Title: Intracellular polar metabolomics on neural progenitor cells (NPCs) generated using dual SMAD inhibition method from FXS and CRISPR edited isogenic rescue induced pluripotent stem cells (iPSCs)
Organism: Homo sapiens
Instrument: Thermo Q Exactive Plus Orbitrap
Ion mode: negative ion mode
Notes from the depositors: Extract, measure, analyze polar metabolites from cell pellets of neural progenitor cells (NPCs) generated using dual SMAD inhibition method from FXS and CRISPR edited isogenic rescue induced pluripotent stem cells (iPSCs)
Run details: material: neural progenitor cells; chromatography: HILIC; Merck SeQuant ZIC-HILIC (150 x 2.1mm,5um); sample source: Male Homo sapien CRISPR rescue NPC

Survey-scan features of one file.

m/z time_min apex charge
91.029 0.13 1.5e6 -
131.035 0.16 1.1e6 -
94.979 0.25 8.8e6 -
172.957 0.25 2.8e6 -
131.035 0.32 1.2e6 -
106.040 0.44 2.0e7 -
109.039 0.44 3.3e6 -
91.029 0.44 2.3e6 -
131.035 0.44 2.3e6 1
120.056 0.44 2.0e6 1
172.957 0.49 3.1e6 -
131.034 0.54 7.8e5 -
94.979 0.61 8.6e6 -
161.045 0.61 3.5e6 -
128.034 0.61 1.1e6 -
172.957 0.64 3.0e6 -
131.034 0.68 8.5e5 -
106.040 0.83 1.4e7 -
131.034 0.83 1.1e6 -
109.039 0.85 2.9e6 -
94.979 1.00 8.5e6 -
106.040 1.04 9.5e6 -
161.045 1.09 3.4e6 -
131.035 1.12 7.7e5 -
132.056 1.24 3.5e6 -
131.035 1.24 1.5e6 1
90.008 1.24 1.0e6 -
106.040 1.26 1.6e7 -
109.039 1.26 3.1e6 -
91.029 1.26 1.9e6 1
108.019 1.26 7.1e5 -
172.957 1.31 3.4e6 -
154.946 1.31 1.5e6 -
94.979 1.38 8.6e6 -
91.029 1.45 1.4e6 -
120.055 1.45 1.1e6 -
131.035 1.48 1.2e6 -
154.946 1.57 1.7e6 -
131.034 1.57 9.8e5 -
172.957 1.64 3.8e6 -
